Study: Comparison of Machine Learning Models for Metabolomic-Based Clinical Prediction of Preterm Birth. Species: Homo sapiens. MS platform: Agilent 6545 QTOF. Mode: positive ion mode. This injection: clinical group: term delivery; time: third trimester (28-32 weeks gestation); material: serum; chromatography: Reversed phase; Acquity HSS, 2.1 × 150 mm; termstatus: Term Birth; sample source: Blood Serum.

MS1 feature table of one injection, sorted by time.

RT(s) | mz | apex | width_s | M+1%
527 | 621.416 | 9.4e2 | 7 | 36
528 | 505.316 | 1.9e3 | 11 | 50
528 | 323.181 | 7.7e2 | 7 | -
528 | 381.234 | 3.1e3 | 11 | 36
528 | 378.756 | 9.3e2 | 12 | -
528 | 253.631 | 8.9e2 | 4 | -
528 | 468.307 | 3.0e3 | 4 | 25
528 | 386.252 | 2.7e3 | 4 | 22
528 | 295.152 | 9.7e2 | 5 | -
528 | 459.292 | 7.4e2 | 8 | -
529 | 369.225 | 1.6e3 | 4 | -
529 | 407.182 | 1.4e3 | 4 | 25
529 | 490.289 | 1.3e3 | 5 | -
529 | 313.164 | 9.7e2 | 4 | -
529 | 739.479 | 2.3e3 | 12 | -
529 | 351.215 | 1.3e3 | 4 | 24
529 | 690.497 | 1.7e3 | 13 | -
529 | 696.456 | 1.6e3 | 11 | 22
530 | 283.129 | 3.2e3 | 4 | 16
530 | 163.585 | 2.1e3 | 3 | 20
530 | 494.317 | 7.5e2 | 13 | -
530 | 453.244 | 3.6e3 | 4 | 27
530 | 431.260 | 1.7e3 | 5 | -
530 | 235.109 | 7.9e2 | 3 | -
530 | 331.142 | 9.8e2 | 4 | -
530 | 269.172 | 7.9e2 | 4 | -
531 | 695.453 | 5.2e3 | 11 | -
531 | 160.562 | 1.5e3 | 4 | -
531 | 335.145 | 1.2e3 | 12 | -
531 | 777.392 | 7.6e2 | 3 | 37
531 | 339.213 | 5.3e3 | 4 | 17
531 | 172.170 | 2.0e3 | 4 | -
531 | 404.218 | 1.1e3 | 4 | 26
531 | 233.586 | 1.1e3 | 4 | 28
531 | 254.100 | 8.3e2 | 4 | -
531 | 666.414 | 1.0e3 | 13 | -
532 | 181.075 | 8.9e2 | 4 | -
532 | 483.302 | 1.4e3 | 12 | -
532 | 299.220 | 9.4e2 | 4 | -
532 | 586.359 | 9.6e2 | 13 | -
533 | 646.471 | 2.7e3 | 11 | -
533 | 564.346 | 1.2e3 | 14 | 81
533 | 453.206 | 8.0e2 | 7 | -
534 | 461.289 | 1.1e3 | 9 | 43
534 | 663.936 | 7.7e2 | 9 | -
534 | 647.474 | 9.5e2 | 11 | -
534 | 539.855 | 1.4e3 | 13 | -
535 | 335.181 | 1.9e3 | 5 | -
535 | 561.868 | 1.0e3 | 13 | 67
535 | 608.404 | 2.5e3 | 11 | -
535 | 316.187 | 2.5e3 | 3 | 19
535 | 449.213 | 1.6e3 | 5 | 32
535 | 644.401 | 1.3e3 | 12 | 67
535 | 251.198 | 9.2e2 | 5 | -
536 | 359.220 | 1.7e3 | 10 | 29
536 | 423.197 | 1.5e3 | 3 | 21
536 | 319.188 | 1.1e3 | 14 | -
536 | 603.448 | 1.0e3 | 10 | -
536 | 327.192 | 1.5e3 | 6 | 26
536 | 267.156 | 1.2e3 | 4 | -
536 | 483.254 | 9.2e2 | 3 | -
536 | 336.180 | 8.1e2 | 4 | -
536 | 540.357 | 7.8e2 | 12 | -
536 | 569.327 | 1.9e3 | 2 | 33
536 | 289.138 | 1.4e3 | 3 | -
536 | 520.822 | 1.3e3 | 12 | -
536 | 285.146 | 1.2e3 | 4 | -
536 | 197.085 | 1.2e3 | 4 | -
536 | 492.313 | 1.0e3 | 5 | 34
536 | 285.107 | 9.9e2 | 2 | -
536 | 203.102 | 7.7e2 | 3 | -
536 | 333.202 | 7.5e2 | 29 | -
537 | 411.203 | 2.6e3 | 3 | 28
537 | 299.080 | 2.2e3 | 4 | 18
537 | 271.085 | 1.6e3 | 4 | -
537 | 353.192 | 1.5e3 | 4 | 22
537 | 238.110 | 1.4e3 | 3 | -
537 | 641.923 | 9.0e2 | 12 | 63
537 | 542.835 | 8.4e2 | 12 | -
537 | 278.208 | 3.6e3 | 6 | 19
537 | 602.445 | 3.4e3 | 10 | -
537 | 331.150 | 1.7e3 | 4 | -
537 | 297.109 | 1.2e3 | 4 | -
537 | 244.128 | 1.0e3 | 4 | -
537 | 619.910 | 8.8e2 | 11 | 69
537 | 447.194 | 1.1e3 | 3 | -
538 | 235.166 | 1.9e3 | 7 | -
538 | 622.890 | 8.9e2 | 11 | -
538 | 297.145 | 5.4e3 | 3 | 16
538 | 420.257 | 2.9e3 | 3 | 23
538 | 517.842 | 1.9e3 | 14 | 22
538 | 465.207 | 9.5e2 | 6 | -
538 | 465.243 | 8.2e2 | 3 | -
538 | 257.152 | 7.6e2 | 4 | -
538 | 286.309 | 1.0e3 | 6 | -
539 | 191.179 | 9.2e2 | 8 | -
539 | 623.340 | 8.5e2 | 4 | 44
539 | 540.303 | 8.1e2 | 4 | 38
539 | 520.321 | 2.4e3 | 17 | 21
539 | 209.189 | 2.2e3 | 4 | 18
539 | 518.327 | 1.7e3 | 3 | -
539 | 645.322 | 1.1e3 | 4 | 40
539 | 119.085 | 2.9e3 | 4 | -
539 | 281.137 | 1.0e3 | 4 | -
540 | 622.388 | 1.3e3 | 13 | 34
540 | 227.082 | 1.4e3 | 4 | -
540 | 851.396 | 5.6e3 | 3 | 46
540 | 460.267 | 3.6e3 | 4 | -
540 | 247.595 | 7.7e2 | 3 | -
540 | 135.080 | 7.6e2 | 4 | -
541 | 285.203 | 1.3e3 | 5 | -
541 | 439.274 | 7.7e2 | 12 | -
541 | 558.419 | 4.2e3 | 10 | -
541 | 495.829 | 2.3e3 | 13 | 55
541 | 461.277 | 9.3e2 | 4 | -
542 | 498.307 | 3.4e3 | 13 | 50
542 | 805.411 | 2.6e3 | 3 | 46
542 | 600.375 | 1.4e3 | 12 | 58
542 | 559.422 | 1.2e3 | 11 | -
542 | 186.185 | 3.0e3 | 4 | 12
542 | 393.221 | 2.6e3 | 5 | -
542 | 310.234 | 1.1e3 | 4 | -
543 | 369.226 | 2.4e3 | 4 | 21
543 | 542.331 | 1.8e3 | 14 | -
543 | 569.328 | 1.0e3 | 4 | 36
543 | 379.172 | 9.6e2 | 5 | -
543 | 578.362 | 1.3e3 | 13 | -
543 | 321.166 | 7.5e2 | 5 | -
543 | 597.897 | 7.8e2 | 12 | 66
544 | 476.294 | 4.6e3 | 12 | 46
544 | 212.201 | 1.7e3 | 4 | -
544 | 239.161 | 1.1e3 | 4 | -
544 | 499.312 | 8.1e2 | 14 | -
544 | 473.816 | 3.6e3 | 12 | 46
544 | 578.863 | 1.0e3 | 10 | -
544 | 575.884 | 7.4e2 | 11 | 72
545 | 247.166 | 1.2e3 | 6 | -
546 | 198.185 | 1.4e3 | 4 | -
546 | 443.290 | 8.2e2 | 12 | -
547 | 454.281 | 5.4e3 | 12 | 15
547 | 190.159 | 2.3e3 | 6 | -
547 | 409.181 | 8.9e2 | 10 | -
547 | 219.137 | 8.7e2 | 5 | -
547 | 451.803 | 4.1e3 | 12 | 47
547 | 514.393 | 4.7e3 | 9 | 24
547 | 637.393 | 1.2e3 | 13 | -
547 | 329.171 | 7.7e2 | 4 | -
548 | 274.179 | 1.0e3 | 4 | -
548 | 335.218 | 8.4e2 | 9 | -
548 | 307.223 | 1.8e3 | 6 | 27
548 | 454.783 | 2.4e3 | 11 | -
548 | 841.547 | 1.1e3 | 12 | -
549 | 516.304 | 2.1e3 | 4 | 28
549 | 266.639 | 1.8e3 | 4 | 27
549 | 556.349 | 1.2e3 | 13 | 34
549 | 540.304 | 4.6e3 | 4 | 28
549 | 497.270 | 1.4e3 | 4 | 31
549 | 278.638 | 3.2e3 | 4 | 37
549 | 279.192 | 1.4e3 | 8 | -
550 | 429.790 | 4.0e3 | 13 | 49
550 | 432.770 | 2.5e3 | 13 | -
550 | 303.192 | 2.4e3 | 4 | -
550 | 427.312 | 8.0e2 | 13 | -
551 | 335.160 | 3.9e3 | 4 | 20
551 | 425.213 | 2.1e3 | 4 | 23
551 | 421.277 | 8.8e2 | 14 | -
551 | 615.882 | 9.5e2 | 13 | -
551 | 471.370 | 8.7e2 | 8 | -
551 | 361.161 | 1.5e3 | 6 | 18
551 | 423.233 | 8.8e2 | 5 | -
552 | 290.638 | 2.3e3 | 4 | 37
552 | 634.916 | 8.8e2 | 13 | 30
552 | 564.304 | 3.6e3 | 3 | 29
552 | 534.335 | 1.1e3 | 13 | 55
552 | 798.524 | 9.6e2 | 13 | -
552 | 470.367 | 3.4e3 | 9 | -
552 | 495.188 | 1.1e3 | 3 | 28
553 | 407.777 | 3.7e3 | 12 | -
553 | 615.380 | 1.7e3 | 12 | -
553 | 612.902 | 1.4e3 | 12 | 65
553 | 399.264 | 9.3e2 | 12 | -
553 | 512.216 | 9.1e2 | 3 | -
553 | 365.171 | 8.1e2 | 5 | -
553 | 242.116 | 5.0e3 | 4 | 30
553 | 427.267 | 3.6e3 | 3 | 18
553 | 462.304 | 3.2e3 | 3 | 25
553 | 489.241 | 1.5e3 | 4 | 18
553 | 792.565 | 1.3e3 | 11 | 40
553 | 257.174 | 8.9e2 | 5 | -
554 | 235.166 | 2.5e3 | 6 | -
554 | 797.521 | 2.5e3 | 11 | -
554 | 332.278 | 1.7e3 | 3 | -
554 | 293.207 | 1.7e3 | 4 | 25
554 | 483.224 | 1.6e3 | 4 | 23
554 | 408.279 | 1.5e3 | 13 | -
554 | 191.179 | 1.5e3 | 5 | -
554 | 135.116 | 7.7e2 | 3 | -
554 | 315.191 | 7.7e2 | 12 | -
555 | 591.391 | 1.2e3 | 12 | 38
555 | 572.358 | 7.7e2 | 18 | -
556 | 397.254 | 4.9e3 | 3 | 22
556 | 311.218 | 2.9e3 | 4 | -
556 | 511.286 | 2.7e3 | 5 | 29
556 | 593.367 | 2.4e3 | 14 | 23
556 | 590.889 | 1.9e3 | 12 | -
556 | 754.498 | 1.8e3 | 11 | -
556 | 452.275 | 1.1e3 | 4 | 35
556 | 512.322 | 8.6e2 | 11 | -
556 | 673.422 | 7.9e2 | 11 | -
557 | 388.242 | 5.7e3 | 13 | -
557 | 186.185 | 4.8e3 | 4 | 12
557 | 227.200 | 3.9e3 | 4 | 15
557 | 571.354 | 3.5e3 | 12 | 59
557 | 410.757 | 2.6e3 | 13 | 31
557 | 748.539 | 2.4e3 | 11 | -
557 | 593.869 | 1.4e3 | 12 | 40
557 | 265.178 | 9.3e2 | 4 | -
557 | 753.495 | 5.4e3 | 11 | -
558 | 310.200 | 3.1e3 | 4 | -
558 | 385.764 | 1.8e3 | 12 | -
558 | 351.155 | 1.2e3 | 4 | -
558 | 314.340 | 1.1e3 | 8 | 28
558 | 749.542 | 8.2e2 | 12 | -
558 | 568.876 | 2.6e3 | 14 | 57
558 | 388.744 | 2.3e3 | 12 | 25
558 | 279.098 | 2.3e3 | 4 | 18
558 | 305.207 | 1.6e3 | 4 | -
559 | 295.189 | 2.7e3 | 4 | 20
559 | 313.200 | 1.5e3 | 4 | -
559 | 386.266 | 8.0e2 | 11 | -
559 | 381.260 | 3.1e3 | 5 | -
559 | 330.226 | 1.4e3 | 4 | -
559 | 331.225 | 7.6e2 | 5 | -
559 | 274.624 | 1.1e3 | 4 | 36
559 | 651.409 | 8.0e2 | 12 | 78
560 | 578.274 | 9.8e2 | 4 | -
560 | 274.121 | 7.8e2 | 5 | -
560 | 426.341 | 1.6e3 | 7 | -
560 | 584.291 | 9.9e2 | 3 | -
560 | 104.106 | 1.4e3 | 4 | -
560 | 275.624 | 1.3e3 | 4 | 37
561 | 546.863 | 3.7e3 | 12 | 53
561 | 379.171 | 7.8e2 | 7 | -
561 | 704.513 | 3.4e3 | 11 | -
562 | 549.341 | 4.8e3 | 13 | 52
562 | 538.348 | 8.5e2 | 10 | -
562 | 331.150 | 4.1e3 | 4 | 16
562 | 365.171 | 8.7e2 | 4 | -
563 | 326.198 | 1.7e3 | 7 | -
563 | 705.516 | 1.2e3 | 11 | 26
563 | 335.161 | 3.8e3 | 3 | 21
563 | 317.207 | 8.4e2 | 5 | -
563 | 415.210 | 1.7e3 | 5 | 29
563 | 453.166 | 1.1e3 | 4 | -
563 | 544.385 | 8.5e2 | 11 | -
564 | 353.229 | 1.8e3 | 4 | -
564 | 524.850 | 4.8e3 | 12 | 52
565 | 527.830 | 2.9e3 | 12 | -
565 | 688.427 | 7.8e2 | 13 | 36
565 | 522.372 | 1.1e3 | 12 | -
565 | 366.229 | 1.6e3 | 13 | -
565 | 500.359 | 1.1e3 | 14 | -
566 | 186.185 | 1.9e3 | 4 | -
566 | 298.200 | 1.1e3 | 6 | -
566 | 629.396 | 8.9e2 | 13 | -
566 | 439.228 | 2.7e3 | 4 | 25
566 | 349.197 | 1.9e3 | 4 | 19
566 | 525.853 | 8.3e2 | 12 | 38
566 | 276.195 | 8.7e2 | 4 | -
567 | 660.487 | 4.2e3 | 11 | -
567 | 329.207 | 1.6e3 | 9 | -
567 | 667.447 | 8.1e2 | 9 | -
567 | 685.950 | 7.6e2 | 10 | -
567 | 466.615 | 9.1e2 | 11 | 74
567 | 393.187 | 8.9e2 | 7 | -
567 | 291.155 | 9.9e2 | 4 | -
567 | 464.963 | 7.7e2 | 11 | 70
568 | 367.207 | 1.5e3 | 4 | -
568 | 666.915 | 9.5e2 | 13 | -
568 | 478.291 | 1.8e3 | 4 | 28
568 | 661.490 | 1.4e3 | 11 | -
568 | 485.144 | 1.4e3 | 4 | -
568 | 281.173 | 1.3e3 | 5 | -
568 | 337.161 | 9.0e2 | 5 | -
568 | 143.959 | 8.1e2 | 46 | -
568 | 607.383 | 7.6e2 | 13 | 83
569 | 664.438 | 8.6e2 | 13 | 52
570 | 387.270 | 2.4e3 | 6 | 21
570 | 337.103 | 2.3e3 | 4 | 24
570 | 663.936 | 1.3e3 | 12 | -
570 | 478.346 | 1.4e3 | 14 | -
570 | 201.138 | 1.1e3 | 4 | -
570 | 451.939 | 7.8e2 | 13 | -
571 | 644.903 | 1.5e3 | 12 | -
571 | 472.311 | 1.3e3 | 13 | 46
571 | 502.291 | 9.6e2 | 3 | 44
571 | 368.114 | 1.6e3 | 4 | 19
571 | 288.633 | 1.5e3 | 4 | 49
571 | 484.306 | 1.4e3 | 15 | -
571 | 359.218 | 3.9e3 | 4 | 19
571 | 641.923 | 2.1e3 | 11 | 61
571 | 317.171 | 1.5e3 | 4 | -
571 | 610.307 | 1.3e3 | 3 | 27
571 | 287.632 | 1.2e3 | 4 | 32
571 | 539.313 | 8.0e2 | 4 | 56
572 | 644.401 | 2.1e3 | 13 | 32
572 | 346.132 | 1.8e3 | 3 | 17
572 | 319.224 | 1.2e3 | 12 | -
572 | 208.133 | 1.1e3 | 4 | -
572 | 287.129 | 9.8e2 | 3 | -
572 | 604.290 | 9.3e2 | 4 | 28
572 | 289.630 | 7.7e2 | 3 | -
572 | 472.812 | 7.6e2 | 11 | 80
572 | 104.106 | 8.0e2 | 5 | -
572 | 616.461 | 4.8e3 | 10 | -
572 | 504.304 | 3.7e3 | 3 | -
572 | 481.326 | 3.4e3 | 12 | -
572 | 260.638 | 1.3e3 | 5 | 40
573 | 423.197 | 5.2e3 | 8 | 18
573 | 450.297 | 1.5e3 | 12 | 21
573 | 283.187 | 9.5e2 | 13 | -
573 | 459.313 | 3.3e3 | 11 | 10
573 | 568.337 | 3.0e3 | 4 | 34
573 | 590.319 | 1.6e3 | 3 | 33
573 | 617.463 | 1.5e3 | 11 | 24
573 | 303.646 | 8.5e2 | 3 | -
574 | 456.333 | 1.3e3 | 12 | -
574 | 461.791 | 4.7e3 | 10 | -
574 | 291.646 | 3.3e3 | 4 | 36
574 | 200.200 | 1.1e3 | 5 | -
574 | 623.392 | 9.3e2 | 12 | -
574 | 357.277 | 3.3e3 | 4 | 23
575 | 373.197 | 2.9e3 | 5 | 19
575 | 236.639 | 1.1e3 | 4 | -
575 | 622.389 | 3.7e3 | 11 | 61
575 | 899.589 | 1.3e3 | 14 | -
575 | 124.964 | 1.3e3 | 61 | -
576 | 619.910 | 2.9e3 | 11 | 63
576 | 601.378 | 1.1e3 | 9 | -
577 | 168.578 | 1.4e3 | 3 | 18
577 | 279.156 | 1.7e3 | 5 | -
577 | 347.180 | 1.0e3 | 4 | -
577 | 595.419 | 9.6e2 | 13 | -
577 | 450.800 | 9.1e2 | 11 | -
577 | 456.835 | 7.9e2 | 9 | -
577 | 437.300 | 3.0e3 | 9 | -
578 | 245.153 | 1.6e3 | 3 | -
578 | 271.136 | 1.5e3 | 5 | 36
578 | 197.096 | 8.4e2 | 4 | -
578 | 481.276 | 2.7e3 | 3 | 24
578 | 600.877 | 2.6e3 | 12 | -
578 | 598.399 | 2.4e3 | 12 | 39
578 | 850.607 | 1.5e3 | 11 | -
578 | 428.284 | 1.2e3 | 13 | -
578 | 282.623 | 9.9e2 | 3 | -
578 | 500.273 | 3.7e3 | 3 | 24
578 | 547.284 | 1.7e3 | 3 | -
578 | 313.096 | 1.7e3 | 3 | -
578 | 335.218 | 1.7e3 | 3 | 22
578 | 434.320 | 1.4e3 | 9 | 42
578 | 573.437 | 1.3e3 | 10 | 28
578 | 367.207 | 1.2e3 | 3 | -
578 | 100.075 | 7.5e2 | 23 | -
579 | 485.309 | 2.9e3 | 5 | 29
579 | 258.623 | 2.5e3 | 3 | 39
579 | 448.289 | 2.1e3 | 3 | 28
579 | 548.276 | 1.5e3 | 3 | 23
579 | 311.125 | 1.1e3 | 4 | -
579 | 358.366 | 8.5e2 | 4 | -
579 | 363.176 | 5.8e3 | 3 | 16
579 | 600.375 | 4.2e3 | 12 | -
579 | 597.897 | 3.7e3 | 12 | -
579 | 578.363 | 5.0e3 | 14 | -
579 | 572.435 | 4.7e3 | 10 | -
579 | 425.213 | 3.3e3 | 3 | 21
580 | 524.273 | 1.7e3 | 3 | -
580 | 270.623 | 1.3e3 | 3 | -
580 | 389.228 | 7.5e2 | 3 | -
580 | 575.884 | 4.3e3 | 14 | 60
580 | 140.068 | 4.2e3 | 11 | -
580 | 293.150 | 2.1e3 | 2 | 20
580 | 503.323 | 1.3e3 | 6 | -
580 | 334.198 | 9.9e2 | 5 | -
580 | 579.393 | 8.4e2 | 10 | -
581 | 627.297 | 2.2e3 | 7 | -
581 | 855.563 | 3.1e3 | 10 | 35
581 | 303.646 | 2.4e3 | 4 | 35
581 | 558.292 | 2.1e3 | 5 | -
581 | 678.294 | 7.5e2 | 7 | -
582 | 288.633 | 5.7e3 | 6 | 35
582 | 287.632 | 3.7e3 | 5 | 24
582 | 604.290 | 2.5e3 | 6 | 32
582 | 287.130 | 2.5e3 | 5 | -
582 | 289.631 | 2.4e3 | 5 | 30
582 | 546.794 | 1.8e3 | 3 | 47
582 | 550.301 | 1.3e3 | 4 | 59
582 | 483.247 | 1.1e3 | 5 | 25
582 | 564.306 | 9.4e2 | 5 | 32
582 | 835.978 | 8.7e2 | 3 | 95
582 | 548.297 | 2.3e3 | 4 | 59
